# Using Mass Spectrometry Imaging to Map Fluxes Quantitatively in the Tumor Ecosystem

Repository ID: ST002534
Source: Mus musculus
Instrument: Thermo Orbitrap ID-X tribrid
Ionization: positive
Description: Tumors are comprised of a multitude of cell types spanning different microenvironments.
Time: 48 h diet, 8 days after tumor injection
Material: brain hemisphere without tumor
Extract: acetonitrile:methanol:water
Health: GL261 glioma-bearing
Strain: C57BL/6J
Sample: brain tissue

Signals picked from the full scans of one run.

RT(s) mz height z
780 396.899 6.8e4 -
780 128.953 5.4e4 -
788 198.953 2.4e5 1
792 128.953 2.0e6 1
792 168.946 1.9e5 -
792 234.077 7.3e4 1
796 128.954 3.3e6 1
796 234.918 6.3e5 1
796 274.910 5.5e5 1
796 168.946 3.4e5 -
796 220.935 2.5e5 -
796 242.917 1.8e5 1
796 264.899 1.4e5 1
796 380.875 1.1e5 1
797 340.882 2.9e5 1
797 286.881 8.5e4 -
797 446.847 7.9e4 1
797 146.980 7.3e4 -
797 424.865 6.3e4 1
801 144.927 7.3e4 -
805 250.892 7.7e4 -
805 290.884 6.2e4 -
807 144.927 3.0e5 -
807 146.980 6.5e4 -
809 122.096 6.5e4 1
813 160.901 3.7e5 1
815 160.899 6.3e4 1
815 94.929 5.4e4 -
817 176.875 5.8e5 1
817 94.930 2.0e5 -
817 176.873 9.6e4 1
819 176.971 6.7e5 -
819 252.883 9.2e4 -
819 290.839 6.7e4 -
819 314.787 5.3e4 -
821 158.961 5.4e4 -
827 176.971 9.4e5 -
831 158.961 8.8e4 -
833 203.085 4.9e6 -
833 203.082 1.7e6 -
833 173.477 5.6e4 -
835 198.953 1.4e5 -
839 92.037 5.9e4 -
841 176.971 1.3e6 1
841 198.953 1.9e5 -
841 158.961 1.0e5 -
843 277.977 8.2e4 -
849 176.969 2.5e5 -
851 212.092 5.5e4 -
859 176.971 1.2e6 -
867 144.982 1.2e5 -
885 212.092 5.3e4 -
889 176.971 1.3e6 1
889 144.982 1.5e5 1
891 352.935 1.9e5 -
891 198.953 1.9e5 -
891 158.961 1.1e5 -
891 74.096 8.2e4 -
891 122.096 6.2e4 1
905 176.971 1.2e6 -
917 176.971 1.2e6 -
919 144.982 9.5e4 -
923 74.096 6.5e4 1
925 158.961 9.9e4 -
942 144.982 1.6e5 1
942 74.096 8.8e4 1
948 144.982 1.9e5 1
948 74.096 9.2e4 -
